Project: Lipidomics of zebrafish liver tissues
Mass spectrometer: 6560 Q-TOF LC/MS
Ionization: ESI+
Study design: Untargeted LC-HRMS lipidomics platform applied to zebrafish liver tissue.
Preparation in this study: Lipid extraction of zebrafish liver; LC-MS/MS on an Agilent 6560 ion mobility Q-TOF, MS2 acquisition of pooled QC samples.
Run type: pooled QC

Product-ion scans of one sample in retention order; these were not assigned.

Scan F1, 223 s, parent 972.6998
> 60 %: 487.353 | 5–25 %: 346.333 / 469.337 / 486.346 / 972.692 | ≤ 5 %: 488.357 / 519.333

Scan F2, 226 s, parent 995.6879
> 60 %: 509.334 | 5–25 %: 510.346 / 995.677 | ≤ 5 %: 145.994 / 448.279 / 465.287 / 466.289 / 487.344 / 508.331

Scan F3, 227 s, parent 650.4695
> 60 %: 184.074 / 307.265 | 5–25 %: 95.084 / 121.103 / 133.087 / 308.269 | ≤ 5 %: 67.054 / 87.045 / 89.061 / 99.080 / 105.069 / 137.130 / 181.153 / 192.101 / 210.152 / 215.129 / 333.277 / 351.289 / 650.476

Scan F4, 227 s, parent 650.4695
> 60 %: 307.262 | 5–25 %: 87.044 / 133.085 / 184.071 / 308.262 / 633.455 / 634.459 | ≤ 5 %: 81.070 / 83.086 / 166.059 / 333.283 / 439.339 / 632.334

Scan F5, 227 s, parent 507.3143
> 60 %: 507.314 | 25–60 %: 104.107 | 5–25 %: 251.164 / 259.094 / 315.382 / 373.209 / 400.986 / 447.281

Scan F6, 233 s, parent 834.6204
> 60 %: 834.611 | 5–25 %: 133.087 / 364.168 / 739.857 | ≤ 5 %: 817.727

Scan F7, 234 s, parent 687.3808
> 60 %: 363.170 / 629.323 | 5–25 %: 96.923 / 298.346 / 348.195 / 429.185 / 504.368 / 505.333

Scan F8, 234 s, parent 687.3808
> 60 %: 363.169 / 629.319 / 687.378 | 25–60 %: 285.273 / 347.195 / 364.168 | 5–25 %: 158.127 / 177.110 / 463.209 / 528.248 / 627.352 / 670.512

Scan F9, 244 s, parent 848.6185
> 60 %: 199.133 / 307.265 | 5–25 %: 95.087 / 233.172 / 311.259 / 351.288 / 789.423

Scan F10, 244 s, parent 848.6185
> 60 %: 848.615 | 5–25 %: 82.072 / 271.240 / 536.282 / 581.357 / 751.508 | ≤ 5 %: 199.132 / 307.801

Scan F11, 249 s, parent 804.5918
> 60 %: 804.580 | 5–25 %: 69.068 / 199.132 / 255.212 / 307.261 / 562.325

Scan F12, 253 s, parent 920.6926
> 60 %: 85.100 | 25–60 %: 89.061 / 133.085 / 313.312 / 388.393 / 920.684 | 5–25 %: 184.070 / 309.284 / 466.245 / 904.654

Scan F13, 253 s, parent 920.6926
> 60 %: 920.684 | 25–60 %: 89.059 | 5–25 %: 251.161 / 388.391 / 839.322

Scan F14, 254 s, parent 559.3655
> 60 %: 559.359 | 5–25 %: 91.054 / 176.061 | ≤ 5 %: 71.084 / 159.119 / 265.168

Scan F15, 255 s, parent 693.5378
> 60 %: 173.155 | 25–60 %: 69.032 / 117.091 / 184.074 / 231.191 / 341.173 / 342.208 / 447.190 / 547.350 / 600.969 | 5–25 %: 175.130

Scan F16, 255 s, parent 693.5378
> 60 %: 693.533 | 25–60 %: 117.091 / 173.154 / 233.176 | 5–25 %: 115.109 / 159.137 / 177.111 / 184.075 / 249.801 / 269.720 / 301.144 / 465.336 / 474.357 / 482.370 / 563.320 / 612.459 / 630.665

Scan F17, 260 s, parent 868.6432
> 60 %: 868.637 | 5–25 %: 86.097 / 183.137 / 199.131 / 283.261 / 542.259 / 678.473 / 809.436 / 850.477 / 852.609 / 860.131

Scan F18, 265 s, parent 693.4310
> 60 %: 83.048 / 391.199 / 693.428 | 25–60 %: 117.087 / 413.163 / 462.947 / 582.206

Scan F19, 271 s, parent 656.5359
> 60 %: 309.184 / 559.272 / 639.504 | 25–60 %: 416.038 / 656.530 | 5–25 %: 308.246 / 578.840 / 622.513

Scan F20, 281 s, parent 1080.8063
> 60 %: 1080.799 | 5–25 %: 89.057 / 267.179 / 893.757 / 1063.750

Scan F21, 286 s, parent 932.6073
> 60 %: 184.073 / 932.598 | 5–25 %: 124.999

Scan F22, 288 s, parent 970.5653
> 60 %: 970.560 | 5–25 %: 112.894 / 391.245 / 535.244 / 787.480 / 791.452 / 890.519 / 911.487

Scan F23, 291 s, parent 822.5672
> 60 %: 822.565 | 25–60 %: 400.986 / 804.535 | 5–25 %: 184.072 / 409.232 / 709.455 / 724.585

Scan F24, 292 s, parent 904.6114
> 60 %: 184.072 | 25–60 %: 71.084 / 89.059 / 904.603 | 5–25 %: 161.097 / 472.280 / 576.367 / 644.528 / 755.584 / 785.541 | ≤ 5 %: 813.460

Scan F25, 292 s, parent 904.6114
> 60 %: 184.071 / 904.599 | 25–60 %: 133.084 / 887.654 | 5–25 %: 221.134

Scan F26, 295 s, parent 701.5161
> 60 %: 355.070 | 25–60 %: 223.063 / 281.050 / 341.018 / 371.102 / 429.088 / 445.120 | 5–25 %: 73.047 / 207.032 / 221.081 / 266.999 / 297.081 / 343.205 / 503.107 | ≤ 5 %: 147.066 / 250.968 / 255.075 / 315.225 / 415.029

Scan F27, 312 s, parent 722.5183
> 60 %: 306.276 | 25–60 %: 722.517 | 5–25 %: 304.262 / 499.248

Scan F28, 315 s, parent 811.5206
> 60 %: 394.299 / 403.279 / 752.246 / 753.395 / 811.512 | 25–60 %: 285.151 | 5–25 %: 504.447 / 623.513

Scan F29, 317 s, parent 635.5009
> 60 %: 329.243 | 5–25 %: 330.245 | ≤ 5 %: 161.135 / 169.024

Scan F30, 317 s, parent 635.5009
> 60 %: 635.495 | 25–60 %: 329.242 | ≤ 5 %: 117.093 / 337.274 / 341.292

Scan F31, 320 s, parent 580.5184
> 60 %: 341.014 / 580.515 | 25–60 %: 329.304 / 338.272 / 476.000 | 5–25 %: 123.045 / 503.098

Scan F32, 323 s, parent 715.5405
> 60 %: 306.278 | 25–60 %: 282.279 | 5–25 %: 313.273 / 413.090 / 416.036 / 475.257 / 574.500 / 611.431 | ≤ 5 %: 215.129 / 240.166 / 282.881

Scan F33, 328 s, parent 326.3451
> 60 %: 326.341 | 25–60 %: 85.066 / 186.224

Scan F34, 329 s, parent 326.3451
> 60 %: 326.341 | 25–60 %: 163.150

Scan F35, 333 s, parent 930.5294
> 60 %: 848.514 / 930.520 | 25–60 %: 445.241 / 849.509 | 5–25 %: 133.083 / 282.045 / 671.527

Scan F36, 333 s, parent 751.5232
> 60 %: 184.073 | 5–25 %: 95.084 / 117.090 / 157.104 / 185.071 / 692.309 | ≤ 5 %: 86.095 / 265.139 / 692.462

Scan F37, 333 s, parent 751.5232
> 60 %: 184.072 | 5–25 %: 89.059 / 361.274 / 623.509 | ≤ 5 %: 241.177

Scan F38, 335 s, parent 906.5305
> 60 %: 824.518 | 25–60 %: 265.247 / 705.161 / 881.528 | 5–25 %: 770.968

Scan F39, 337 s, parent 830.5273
> 60 %: 184.072 / 570.542 / 771.498 | 25–60 %: 120.966 / 561.333 | 5–25 %: 633.428 / 647.454 / 810.606 / 812.589

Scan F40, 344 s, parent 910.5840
> 60 %: 184.073 / 852.554 | 25–60 %: 283.016 / 355.067 / 651.537 | 5–25 %: 189.127 / 265.009 / 415.063 / 853.557 / 855.146 | ≤ 5 %: 638.091

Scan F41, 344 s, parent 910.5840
> 60 %: 852.554 | 25–60 %: 283.019 / 651.534 | 5–25 %: 184.077 / 293.228 / 355.067 / 371.100 / 637.098 / 651.594 / 653.113 / 653.724 / 853.561 | ≤ 5 %: 852.973

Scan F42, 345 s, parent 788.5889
> 60 %: 788.581 | 5–25 %: 184.075 / 781.062

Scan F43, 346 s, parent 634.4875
> 60 %: 634.485 | ≤ 5 %: 451.432

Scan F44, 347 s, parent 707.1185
> 60 %: 184.073 | 25–60 %: 71.086 | 5–25 %: 368.378

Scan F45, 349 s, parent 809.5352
> 60 %: 669.487 | 25–60 %: 95.083 / 106.050 / 341.303 / 624.504 / 625.519 | 5–25 %: 159.113 / 186.075 / 526.292

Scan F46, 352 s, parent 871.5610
> 60 %: 184.072 | 25–60 %: 150.134 / 862.601 | 5–25 %: 687.528

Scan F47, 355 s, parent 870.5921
> 60 %: 184.071 / 309.280 | 5–25 %: 288.243

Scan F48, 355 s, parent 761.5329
> 60 %: 621.487 | 25–60 %: 184.074 | 5–25 %: 86.098 / 119.085 / 281.052 / 337.274 / 355.072 / 356.069 | ≤ 5 %: 69.071 / 73.046 / 107.086 / 147.118 / 155.089 / 161.129 / 215.178 / 223.061 / 283.202 / 317.242 / 319.261 / 341.066 / 357.066 / 430.088 / 551.497 / 702.441

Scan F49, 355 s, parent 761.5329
> 60 %: 621.488 | 5–25 %: 71.072 / 104.107 / 159.116 / 184.072 / 337.273 / 371.104 / 447.117 | ≤ 5 %: 149.135 / 429.089 / 442.266 / 446.116 / 539.417 / 620.468

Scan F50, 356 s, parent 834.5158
> 60 %: 184.072 | 25–60 %: 186.077 | 5–25 %: 71.084 / 87.100 / 159.116 / 205.141 / 359.315 / 398.268 / 537.484 / 671.512 / 693.471 / 827.541 | ≤ 5 %: 349.278 / 649.516 / 694.492 / 791.455 / 792.473 / 816.553

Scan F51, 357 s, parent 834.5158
> 60 %: 184.072 / 185.075 | 25–60 %: 125.000 / 186.076 / 752.522 / 834.506 | 5–25 %: 106.110 / 177.112 / 498.286 / 793.471 / 817.572
